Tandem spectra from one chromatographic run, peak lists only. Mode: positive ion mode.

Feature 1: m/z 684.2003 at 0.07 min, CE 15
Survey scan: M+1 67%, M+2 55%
top (> 60 %) at m/z 341.0170.
high (25–60 %) at m/z 207.0325 221.0836 342.0178 355.0671 429.0901.
mid (5–25 %) at m/z 147.0658 209.0328 267.0007 281.0500 282.0495 324.9874 343.0102 356.0667 400.9868 430.0895 431.0826 684.1980.

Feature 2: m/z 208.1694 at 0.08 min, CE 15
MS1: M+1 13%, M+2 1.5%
top (> 60 %) at m/z 192.1381.
high (25–60 %) at m/z 178.1221 193.1445 208.1690.
mid (5–25 %) at m/z 148.0769 151.0994 162.0926 165.1152 176.1071 177.1121 193.1375.
low (≤ 5 %) at m/z 109.0634 112.1132 135.0674 177.1184 193.1655 193.1702 194.1466.

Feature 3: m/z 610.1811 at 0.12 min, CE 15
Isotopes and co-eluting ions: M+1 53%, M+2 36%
top (> 60 %) at m/z 266.9981 355.0685.
high (25–60 %) at m/z 147.0646 221.0842 281.0488 281.0551 356.0676 357.0663.
mid (5–25 %) at m/z 207.0334 222.0884 268.0019 268.9979 282.0517 283.0470 400.9821 415.0333 582.7347 610.1809.

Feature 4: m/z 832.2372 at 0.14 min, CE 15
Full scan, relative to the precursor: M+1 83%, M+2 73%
top (> 60 %) at m/z 281.0499 355.0683.
high (25–60 %) at m/z 221.0844 356.0700.
mid (5–25 %) at m/z 147.0642 149.0454 207.0316 222.0889 223.0803 267.0017 268.0032 282.0492 341.0126 342.0209 343.0131 357.0656 400.9857 832.2402.

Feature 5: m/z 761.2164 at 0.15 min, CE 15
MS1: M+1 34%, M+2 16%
top (> 60 %) at m/z 281.0496 282.0511 283.0480.
high (25–60 %) at m/z 147.0645 341.0169.
mid (5–25 %) at m/z 207.0316 221.0803 223.0808 268.9939 284.0556 342.0169 343.0191 357.0667 417.0347 418.0293 429.0894 431.0865 432.0785.

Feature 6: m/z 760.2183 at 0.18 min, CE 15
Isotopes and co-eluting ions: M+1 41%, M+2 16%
top (> 60 %) at m/z 281.0497.
high (25–60 %) at m/z 282.0509 283.0477 341.0118 342.0194.
mid (5–25 %) at m/z 147.0608 147.0663 221.0805 221.0860 283.0570 326.9672 341.0227 343.0117 355.0671 357.0692 415.0324 416.0347 760.2155.

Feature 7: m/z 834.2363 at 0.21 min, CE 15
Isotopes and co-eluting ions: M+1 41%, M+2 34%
top (> 60 %) at m/z 221.0862 266.9973 281.0504 355.0692 356.0686.
high (25–60 %) at m/z 147.0669 282.0496 357.0638 834.2354.
mid (5–25 %) at m/z 149.0460 207.0341 223.0804 283.0471 341.0195 342.0178 358.0620 400.9859 503.1049.

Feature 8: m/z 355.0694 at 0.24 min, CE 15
top (> 60 %) at m/z 266.9990.
high (25–60 %) at m/z 250.9640 250.9712 267.9973.
mid (5–25 %) at m/z 139.0785 169.1038 175.0210 178.9617 184.1087 208.9934 252.9700 262.1183 268.3135 297.0466 297.2972 324.9835 339.1810 343.0002.

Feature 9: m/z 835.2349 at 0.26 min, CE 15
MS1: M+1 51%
top (> 60 %) at m/z 281.0486 283.0504 340.8703 355.0699 356.0705 357.0667.
high (25–60 %) at m/z 112.8965 147.0650 207.0316 221.0840 266.9979 268.0016 282.0504 355.0616 835.2340.
mid (5–25 %) at m/z 222.0817 267.9949 808.5859.

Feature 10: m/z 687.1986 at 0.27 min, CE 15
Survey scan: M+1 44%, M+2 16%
top (> 60 %) at m/z 343.0155.
high (25–60 %) at m/z 207.0343 209.0301 221.0806 223.0816 314.2311 341.0179 342.0149 343.0078 431.0796.
mid (5–25 %) at m/z 266.9978 283.0467 341.0097 344.0164 356.0694 357.0692 402.9800 429.0909.

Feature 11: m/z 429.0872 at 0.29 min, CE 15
top (> 60 %) at m/z 341.0174.
high (25–60 %) at m/z 147.0639 309.2733 312.2971 325.3203 342.0110.
mid (5–25 %) at m/z 113.1175 121.1050 185.0981 311.2865 311.3005 324.9861 326.9712 329.1225 346.1678 367.2775 384.9556 415.0246.

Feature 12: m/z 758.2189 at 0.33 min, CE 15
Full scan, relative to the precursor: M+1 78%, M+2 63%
top (> 60 %) at m/z 281.0511.
high (25–60 %) at m/z 221.0849 282.0519 341.0162.
mid (5–25 %) at m/z 147.0664 149.0452 207.0312 283.0472 326.9659 342.0189 343.0150 355.0651 355.0730 415.0353 429.0874 430.0905 503.1064 758.2108.

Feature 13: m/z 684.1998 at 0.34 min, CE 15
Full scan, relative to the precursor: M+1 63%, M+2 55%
top (> 60 %) at m/z 341.0174.
high (25–60 %) at m/z 207.0318 266.9996 342.0171 429.0859.
mid (5–25 %) at m/z 147.0660 208.0322 221.0835 221.0888 222.0867 268.9958 281.0499 324.9851 355.0686 356.0725 357.0650 430.0880 431.0891.

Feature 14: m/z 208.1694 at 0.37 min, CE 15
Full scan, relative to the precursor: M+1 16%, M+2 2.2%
top (> 60 %) at m/z 192.1386 208.1704.
high (25–60 %) at m/z 193.1482.
mid (5–25 %) at m/z 162.0909 165.1109 176.1082 177.1127 178.1173 178.1252 193.1419 194.1515.
low (≤ 5 %) at m/z 136.0738 139.0854 148.0746 149.0823 179.1253 193.1713 195.1535.

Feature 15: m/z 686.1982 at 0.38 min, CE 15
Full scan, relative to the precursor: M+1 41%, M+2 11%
top (> 60 %) at m/z 221.0834 341.0165 342.0208 343.0153.
high (25–60 %) at m/z 147.0668 207.0314 222.0877 266.9948 281.0490 282.0496 355.0656 356.0683 429.0842 430.0876 431.0889.
mid (5–25 %) at m/z 267.0031 355.0721 357.0673.

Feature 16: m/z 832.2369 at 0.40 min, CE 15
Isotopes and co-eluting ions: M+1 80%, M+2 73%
top (> 60 %) at m/z 221.0838 281.0506 355.0692.
high (25–60 %) at m/z 266.9993 282.0504 341.0163 355.0617 356.0718.
mid (5–25 %) at m/z 147.0666 149.0447 207.0289 207.0344 222.0849 247.1379 357.0727 400.9818 415.0370 832.2454.

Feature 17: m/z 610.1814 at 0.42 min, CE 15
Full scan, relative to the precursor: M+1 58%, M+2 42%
top (> 60 %) at m/z 266.9994 355.0687.
high (25–60 %) at m/z 147.0652 221.0846 281.0496 400.9830.
mid (5–25 %) at m/z 149.0439 223.0814 268.0037 268.9934 283.0458 285.0051 326.9669 356.0629 356.0705 357.0679 384.9519 415.0327.

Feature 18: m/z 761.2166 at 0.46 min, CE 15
top (> 60 %) at m/z 281.0507 282.0515 283.0470.
high (25–60 %) at m/z 147.0656 207.0345 221.0829 326.9643 417.0384.
mid (5–25 %) at m/z 269.0000 283.0560 284.0570 328.9662 341.0140 341.0227 342.0191 343.0141 417.0303 761.2131.

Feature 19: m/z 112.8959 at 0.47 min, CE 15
top (> 60 %) at m/z 109.5401 111.3465.

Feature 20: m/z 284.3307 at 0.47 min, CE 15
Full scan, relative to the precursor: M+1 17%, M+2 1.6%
top (> 60 %) at m/z 284.3298.
mid (5–25 %) at m/z 107.0865 240.1746 250.9681.
low (≤ 5 %) at m/z 105.0672 109.0725 130.0662 132.9788 152.0617 165.0655 174.0996 184.1092 195.1046 211.0319 222.9328 242.1184 266.9977 271.2070.

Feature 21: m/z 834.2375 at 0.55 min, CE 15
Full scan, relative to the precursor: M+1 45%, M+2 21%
top (> 60 %) at m/z 281.0478 355.0709 357.0696.
high (25–60 %) at m/z 147.0663 221.0849 266.9995 281.0550 282.0511 283.0490 341.0135 342.0111 356.0699.
mid (5–25 %) at m/z 149.0437 207.0309 222.0842 326.9669 401.9874 416.0407.

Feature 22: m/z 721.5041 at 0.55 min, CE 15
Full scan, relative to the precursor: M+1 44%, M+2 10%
top (> 60 %) at m/z 176.8745.
high (25–60 %) at m/z 112.8990 125.1310 178.9858 256.2657 303.1392 308.1177 314.2780 336.7745 354.6923 381.8977 385.0434 527.1035 573.3730 606.7430 616.3822 651.5634 669.6465.

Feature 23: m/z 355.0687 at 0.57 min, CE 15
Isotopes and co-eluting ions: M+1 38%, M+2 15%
top (> 60 %) at m/z 250.9695.
high (25–60 %) at m/z 266.9985.
mid (5–25 %) at m/z 180.1369 197.0940 222.9317 223.9389 253.0865 263.8857 267.9935 268.0052 268.9906 268.9985 301.7208 324.3142 324.9836 326.9655 339.1815 341.0160.

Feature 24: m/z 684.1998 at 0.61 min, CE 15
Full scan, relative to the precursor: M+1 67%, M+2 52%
top (> 60 %) at m/z 341.0168.
high (25–60 %) at m/z 207.0323 221.0847 266.9984 342.0172 355.0697 429.0865.
mid (5–25 %) at m/z 147.0662 267.9991 281.0497 324.9875 343.0151 356.0687 400.9814 430.0857 431.0806 431.0902 684.2045.

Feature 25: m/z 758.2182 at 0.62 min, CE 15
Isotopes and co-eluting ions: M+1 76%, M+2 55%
top (> 60 %) at m/z 281.0511.
high (25–60 %) at m/z 147.0665 221.0845 341.0175.
mid (5–25 %) at m/z 149.0448 207.0325 267.0004 282.0499 283.0478 326.9642 327.9643 341.0075 342.0186 355.0699 415.0396 429.0894 503.0989 758.2169.

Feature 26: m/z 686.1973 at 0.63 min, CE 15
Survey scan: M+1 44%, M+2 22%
top (> 60 %) at m/z 221.0839 341.0162 342.0184 343.0121.
high (25–60 %) at m/z 147.0656 205.2187 207.0287 221.0891 267.9986 281.0493 282.0513 343.0199 355.0700 430.0852 431.0901 686.2023.
mid (5–25 %) at m/z 207.0361 208.0334.

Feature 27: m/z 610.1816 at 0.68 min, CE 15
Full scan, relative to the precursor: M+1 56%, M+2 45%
top (> 60 %) at m/z 266.9983 355.0695.
high (25–60 %) at m/z 221.0840 281.0512 356.0703 400.9842.
mid (5–25 %) at m/z 112.8979 147.0659 149.0626 222.0865 267.9985 282.0544 326.9655 357.0648 357.0724 384.9531 401.9838 402.9807.

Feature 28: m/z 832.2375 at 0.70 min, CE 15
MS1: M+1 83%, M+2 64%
top (> 60 %) at m/z 221.0841 281.0499 355.0696.
high (25–60 %) at m/z 356.0696.
mid (5–25 %) at m/z 147.0645 207.0335 222.0876 266.9948 267.0015 282.0516 326.9648 341.0182 342.0179 357.0648 400.9828 415.0319 429.0897 832.2402.

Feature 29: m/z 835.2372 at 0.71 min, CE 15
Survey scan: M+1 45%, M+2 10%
top (> 60 %) at m/z 221.0851 281.0508 355.0674.
high (25–60 %) at m/z 223.0791 266.9968 283.0494 356.0670 357.0639.
mid (5–25 %) at m/z 147.0657 209.0302 222.0867 267.9976 282.0467 341.0221 357.0753 358.0658 808.5710 835.2490.

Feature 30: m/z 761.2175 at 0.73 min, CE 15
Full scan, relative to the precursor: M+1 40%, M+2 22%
top (> 60 %) at m/z 281.0500 282.0507 283.0498.
high (25–60 %) at m/z 147.0644 284.0474 343.0124.
mid (5–25 %) at m/z 207.0335 222.0832 223.0804 326.9664 328.9629 341.0113 341.0209 342.0150 342.0240 355.0740 417.0350 505.1038.

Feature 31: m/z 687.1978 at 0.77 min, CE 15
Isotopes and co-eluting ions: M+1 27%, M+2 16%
top (> 60 %) at m/z 341.0181 343.0164 431.0852.
high (25–60 %) at m/z 207.0329 344.0163 356.0713 357.0635 430.0888 432.0869.
mid (5–25 %) at m/z 112.8960 208.0345 223.0781 269.0086 281.0490 282.0506 283.0529 357.0725 429.0889.

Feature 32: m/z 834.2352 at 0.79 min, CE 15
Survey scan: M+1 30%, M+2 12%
top (> 60 %) at m/z 281.0498 355.0710.
high (25–60 %) at m/z 221.0839 266.9973 282.0508 356.0697 357.0646 834.2460.
mid (5–25 %) at m/z 147.0640 222.0835 267.9942 283.0460 326.9652 327.9619 341.0127 342.0108 343.0168 358.0657.

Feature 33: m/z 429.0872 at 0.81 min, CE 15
top (> 60 %) at m/z 311.2938.
high (25–60 %) at m/z 391.2988.
mid (5–25 %) at m/z 146.1059 147.0677 149.0637 207.0296 311.2592 312.2973 324.9788 325.9836 326.9716 326.9862 341.0125 341.0180 341.2076 355.2967 384.9554 385.9199.

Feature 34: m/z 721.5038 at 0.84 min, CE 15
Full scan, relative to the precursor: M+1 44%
top (> 60 %) at m/z 721.5026.
high (25–60 %) at m/z 112.8965 518.2764 659.6258 678.4616 684.3734.
mid (5–25 %) at m/z 213.2418 214.1390 326.3092 428.2634 430.1924 448.2285 486.4111 552.3674 562.8025 652.5527 660.4707 706.2905.

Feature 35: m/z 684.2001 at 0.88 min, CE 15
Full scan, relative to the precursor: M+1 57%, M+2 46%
top (> 60 %) at m/z 341.0173.
high (25–60 %) at m/z 147.0655 207.0321 221.0846 267.0010 281.0500 355.0688 429.0867 430.0878.
mid (5–25 %) at m/z 266.9941 282.0496 324.9872 342.0130 342.0204 343.0168 356.0719 400.9834 431.0811.

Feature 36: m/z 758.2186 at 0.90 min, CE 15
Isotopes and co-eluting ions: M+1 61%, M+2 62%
top (> 60 %) at m/z 281.0516.
high (25–60 %) at m/z 147.0662 207.0326 221.0841 281.0461 282.0511 341.0167 415.0349.
mid (5–25 %) at m/z 208.0332 222.0848 267.0010 283.0493 326.9654 342.0150 343.0142 355.0697 503.1073 758.2170.

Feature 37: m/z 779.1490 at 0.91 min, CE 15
top (> 60 %) at m/z 779.1389 779.1532.
mid (5–25 %) at m/z 112.8941 152.1050 284.8688 310.3115 320.3402 390.7350 469.1454 523.4642 536.4744 652.5134 666.8287 698.4023 717.1947 721.4402 761.4986 764.8873.

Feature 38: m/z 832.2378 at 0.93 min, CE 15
top (> 60 %) at m/z 281.0506 355.0691.
high (25–60 %) at m/z 221.0835 356.0701.
mid (5–25 %) at m/z 134.8582 147.0651 207.0321 222.0855 266.9970 282.0513 341.0192 357.0645 401.8233 415.0299 415.0387 526.8660 639.1150 832.2411.

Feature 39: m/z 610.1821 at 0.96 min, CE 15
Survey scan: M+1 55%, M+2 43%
top (> 60 %) at m/z 266.9977 281.0513 355.0691.
high (25–60 %) at m/z 221.0838 267.9983 356.0737 357.0667.
mid (5–25 %) at m/z 146.0629 147.0665 148.0683 222.0847 265.0181 268.9999 282.0497 326.9638 356.0628 400.9808 415.0345.

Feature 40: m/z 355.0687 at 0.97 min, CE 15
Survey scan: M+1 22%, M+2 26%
top (> 60 %) at m/z 266.9985 324.9866.
high (25–60 %) at m/z 186.2217 328.2039.
mid (5–25 %) at m/z 129.0135 203.8738 222.9292 222.9375 225.1142 250.9689 250.9751 252.9688 269.9818 285.2852 311.3132 314.1393 328.2138 343.9936.

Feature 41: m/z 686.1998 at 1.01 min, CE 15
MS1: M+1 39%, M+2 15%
top (> 60 %) at m/z 221.0839 341.0165 342.0175.
high (25–60 %) at m/z 147.0671 207.0310 223.0790 268.0019 343.0159 430.0913 431.0860.
mid (5–25 %) at m/z 222.0868 281.0489 344.0213 355.0641 357.0692 429.0951 430.0818 686.2017.

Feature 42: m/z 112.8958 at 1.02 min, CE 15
top (> 60 %) at m/z 103.7055.

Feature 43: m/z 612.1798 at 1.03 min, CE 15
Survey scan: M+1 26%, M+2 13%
top (> 60 %) at m/z 221.0831 268.0001 281.0509 355.0695 356.0669 356.0747.
high (25–60 %) at m/z 147.0664 266.9945 267.0019 268.9972 269.0062 281.0454 282.0523 283.0510 326.9621 357.0598 357.0691 402.9850.

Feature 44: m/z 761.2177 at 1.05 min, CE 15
top (> 60 %) at m/z 281.0482 282.0514 283.0494 343.0144.
high (25–60 %) at m/z 147.0648 221.0822 281.0550 283.0419 284.0478 341.0191 342.0155 761.2173.
mid (5–25 %) at m/z 207.0325 221.0887 266.9996 327.9654 355.0633 505.1006.

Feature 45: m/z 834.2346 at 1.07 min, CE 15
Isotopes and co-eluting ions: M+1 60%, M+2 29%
top (> 60 %) at m/z 281.0506 355.0688 356.0683.
high (25–60 %) at m/z 221.0861 266.9991 282.0496 283.0503 341.0168 357.0676.
mid (5–25 %) at m/z 147.0650 207.0325 223.0814 225.0426 250.8788 284.0476 342.0177 429.0888 834.2318.

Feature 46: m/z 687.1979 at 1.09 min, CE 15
top (> 60 %) at m/z 103.9340 207.0324 341.0161 342.0184 343.0101 431.0887 432.0838.
high (25–60 %) at m/z 221.0833 222.0878 266.9964 268.9945 281.0540 283.0512 344.0188 355.0680 357.0659 429.0833 431.0742.

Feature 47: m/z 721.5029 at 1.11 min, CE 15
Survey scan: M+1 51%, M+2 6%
top (> 60 %) at m/z 112.8968 235.8746 721.5053.
high (25–60 %) at m/z 114.8901 233.1503 262.7644 318.8819 324.9890 325.3342 382.0726 391.1051 520.3064 533.3528 584.0771 594.0214 635.4974 651.3882 678.3555.

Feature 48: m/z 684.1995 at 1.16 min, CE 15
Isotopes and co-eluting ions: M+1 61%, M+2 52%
top (> 60 %) at m/z 341.0162.
high (25–60 %) at m/z 147.0666 207.0319 221.0843 267.0010 281.0504 342.0183 355.0702 429.0852.
mid (5–25 %) at m/z 149.0462 266.9949 282.0512 343.0147 356.0724 429.0943 430.0868 431.0861 684.1986.

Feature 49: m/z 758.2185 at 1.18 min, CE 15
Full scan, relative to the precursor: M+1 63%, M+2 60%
top (> 60 %) at m/z 281.0504.
high (25–60 %) at m/z 221.0832 282.0501 341.0141.
mid (5–25 %) at m/z 147.0658 149.0449 207.0325 266.9978 283.0476 326.9669 341.0228 342.0138 342.0239 355.0711 415.0323 429.0892 503.1055 758.2233.

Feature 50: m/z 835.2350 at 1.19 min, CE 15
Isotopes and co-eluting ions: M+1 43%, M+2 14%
top (> 60 %) at m/z 267.0002 281.0456 282.0508 342.0178 355.0665 356.0704 357.0620.
high (25–60 %) at m/z 207.0319 209.0303 221.0851 268.0004 281.0519 283.0504 324.2095 341.0191 355.0758 356.0779 835.2264.

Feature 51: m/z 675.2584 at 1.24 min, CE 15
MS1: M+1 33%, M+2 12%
top (> 60 %) at m/z 675.2592.
low (≤ 5 %) at m/z 143.0787 165.0493 210.0870 323.1844 337.0203 525.1753 581.2350 581.2484 637.2951 637.3138.

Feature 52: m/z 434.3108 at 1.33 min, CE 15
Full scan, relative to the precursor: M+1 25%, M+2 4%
top (> 60 %) at m/z 105.0687 107.0878 117.0712 131.0621 131.0852 145.1024 149.0751 159.1197 183.1165 185.1299 255.2118 272.8176 303.1151 303.2195.
high (25–60 %) at m/z 133.0998 158.0936 241.1921 337.1089.

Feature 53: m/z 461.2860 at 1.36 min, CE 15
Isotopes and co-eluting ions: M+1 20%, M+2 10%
top (> 60 %) at m/z 461.2864.
low (≤ 5 %) at m/z 448.2586.

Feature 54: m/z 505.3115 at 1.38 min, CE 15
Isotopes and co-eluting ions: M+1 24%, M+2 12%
top (> 60 %) at m/z 505.3116.

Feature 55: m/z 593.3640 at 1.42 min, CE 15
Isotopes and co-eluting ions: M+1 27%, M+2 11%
top (> 60 %) at m/z 593.3640.

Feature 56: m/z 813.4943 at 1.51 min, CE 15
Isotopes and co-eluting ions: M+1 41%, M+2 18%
top (> 60 %) at m/z 813.4932.
low (≤ 5 %) at m/z 148.0031 170.0599 313.7359 502.2640 558.2136 645.4838 645.4941 647.4899 647.5006.

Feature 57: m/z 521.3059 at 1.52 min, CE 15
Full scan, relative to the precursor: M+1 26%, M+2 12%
top (> 60 %) at m/z 521.3061.
low (≤ 5 %) at m/z 105.0703 126.0224 157.0991 201.1587 213.1719 221.0832 225.1628 227.1762 311.3778 385.2859 451.2828 464.1640 481.3450 482.3495 487.9704 505.3667 507.2417.

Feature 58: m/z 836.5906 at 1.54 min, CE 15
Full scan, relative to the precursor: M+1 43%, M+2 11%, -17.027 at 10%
top (> 60 %) at m/z 836.5988.
high (25–60 %) at m/z 133.0861 221.0840 283.0466 343.0134 351.2182 355.0663 357.0663.
mid (5–25 %) at m/z 273.2404 281.0490 311.2929 341.0175 344.0203 357.0753 358.0701 398.9682 537.4961 798.6461.

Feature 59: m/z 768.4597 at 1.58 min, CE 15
top (> 60 %) at m/z 768.4545.
mid (5–25 %) at m/z 133.0865 405.1581 467.3460 599.5018 600.5038.
low (≤ 5 %) at m/z 102.0913 218.1522 331.8990 367.1980 385.2683 442.1956 477.4267 520.5955 601.5256 732.4277 732.9585 761.0363.

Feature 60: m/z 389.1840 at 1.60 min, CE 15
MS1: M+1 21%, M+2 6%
top (> 60 %) at m/z 131.0860 133.1017 265.2190 306.2348 307.2351.
high (25–60 %) at m/z 119.0857 145.1021 159.1147 159.1189 171.1195 173.0990 173.1326 207.1158 247.1459 307.2277 307.2465 323.2836 350.2464.

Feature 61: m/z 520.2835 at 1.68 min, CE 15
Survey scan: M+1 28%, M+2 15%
top (> 60 %) at m/z 105.0700 119.0862 126.0221 165.1288 171.1200 187.1520 282.0505.
high (25–60 %) at m/z 148.9903 173.0931 184.0724 201.1668 222.1407 231.0629 241.1929 252.2702 281.0523 334.2180 494.2250.

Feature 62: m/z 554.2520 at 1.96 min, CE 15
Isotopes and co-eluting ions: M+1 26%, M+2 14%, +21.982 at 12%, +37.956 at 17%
top (> 60 %) at m/z 554.2515.
high (25–60 %) at m/z 536.2410.
mid (5–25 %) at m/z 428.2256 518.2291 537.2448.
low (≤ 5 %) at m/z 163.9778 165.9752 427.2222 429.2170 429.2267 500.2213 501.2225 519.2338 520.2281 535.2285 538.2401 538.2499.

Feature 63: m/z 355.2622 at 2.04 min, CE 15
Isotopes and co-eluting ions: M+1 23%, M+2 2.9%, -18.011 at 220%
top (> 60 %) at m/z 355.2609.
high (25–60 %) at m/z 105.0697 119.0853 131.0860 145.1016 147.1170 159.1166.
mid (5–25 %) at m/z 107.0852 129.0692 143.0865 157.1019 169.1012 171.1180 175.1126 185.1325 199.1487 213.1635 337.2471.

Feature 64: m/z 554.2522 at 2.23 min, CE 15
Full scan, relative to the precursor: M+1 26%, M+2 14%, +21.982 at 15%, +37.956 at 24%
top (> 60 %) at m/z 554.2513.
high (25–60 %) at m/z 518.2300 536.2407.
mid (5–25 %) at m/z 163.9772 500.2212 519.2353 537.2437.
low (≤ 5 %) at m/z 165.9757 427.2278 428.2235 501.2225 519.2167 520.2249 520.2368 535.2300 538.2317 538.2462 538.2545.

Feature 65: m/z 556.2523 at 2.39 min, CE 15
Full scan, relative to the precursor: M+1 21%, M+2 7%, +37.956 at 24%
top (> 60 %) at m/z 520.2310 538.2416 556.2517.
high (25–60 %) at m/z 519.2303 537.2441.
mid (5–25 %) at m/z 163.9794 165.9764 412.2293 430.2375 501.2319 502.2123 502.2262 518.2228 519.2390 521.2240 521.2338 539.2393 540.2435.

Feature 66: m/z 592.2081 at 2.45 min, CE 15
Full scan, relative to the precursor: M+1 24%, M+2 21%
top (> 60 %) at m/z 592.2077.
low (≤ 5 %) at m/z 554.2418.

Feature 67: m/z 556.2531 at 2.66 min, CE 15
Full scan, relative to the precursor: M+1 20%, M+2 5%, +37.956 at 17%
top (> 60 %) at m/z 430.2415 502.2212 520.2305 538.2406 556.2531.
high (25–60 %) at m/z 411.2295 412.2322 413.2280 429.2379 431.2404 501.2233 519.2354 537.2459.
mid (5–25 %) at m/z 163.9786 431.2319 432.2428 521.2317 539.2406.

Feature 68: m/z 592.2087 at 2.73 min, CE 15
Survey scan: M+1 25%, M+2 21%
top (> 60 %) at m/z 592.2088.

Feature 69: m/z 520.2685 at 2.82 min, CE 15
top (> 60 %) at m/z 184.0734.
mid (5–25 %) at m/z 104.1073 124.9997 148.0043 395.2533 484.2495.
low (≤ 5 %) at m/z 166.0631 185.0765 502.2592 504.3409.

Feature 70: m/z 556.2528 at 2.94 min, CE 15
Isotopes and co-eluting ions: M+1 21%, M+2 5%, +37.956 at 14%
top (> 60 %) at m/z 430.2419 502.2205 520.2307 538.2397 556.2521.
high (25–60 %) at m/z 412.2308 413.2284 429.2386 431.2381 501.2241 519.2348 537.2451.
mid (5–25 %) at m/z 411.2272 431.2486 432.2433 503.2194 521.2331 539.2417.

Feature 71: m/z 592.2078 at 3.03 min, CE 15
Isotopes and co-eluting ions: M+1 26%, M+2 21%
top (> 60 %) at m/z 592.2080.
low (≤ 5 %) at m/z 554.2429.

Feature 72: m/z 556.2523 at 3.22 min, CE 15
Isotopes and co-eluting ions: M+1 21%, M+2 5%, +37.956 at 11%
top (> 60 %) at m/z 520.2296 538.2418 556.2535.
high (25–60 %) at m/z 430.2431 431.2422 501.2258 502.2221 519.2336 537.2458.
mid (5–25 %) at m/z 411.2261 412.2283 412.2373 413.2238 429.2369 503.2221 520.2419 521.2321 539.2410.

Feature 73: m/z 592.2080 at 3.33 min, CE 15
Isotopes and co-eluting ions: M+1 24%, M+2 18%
top (> 60 %) at m/z 592.2077.
low (≤ 5 %) at m/z 554.2463.

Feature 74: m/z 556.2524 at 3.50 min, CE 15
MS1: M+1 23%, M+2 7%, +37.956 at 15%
top (> 60 %) at m/z 538.2419 556.2510.
high (25–60 %) at m/z 431.2369 501.2241 502.2194 519.2368 520.2261 520.2373 537.2448.
mid (5–25 %) at m/z 411.2285 412.2324 413.2254 430.2358 430.2467 502.2108 502.2315 503.2235 521.2331.

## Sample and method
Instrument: Waters SYNAPT G2-S
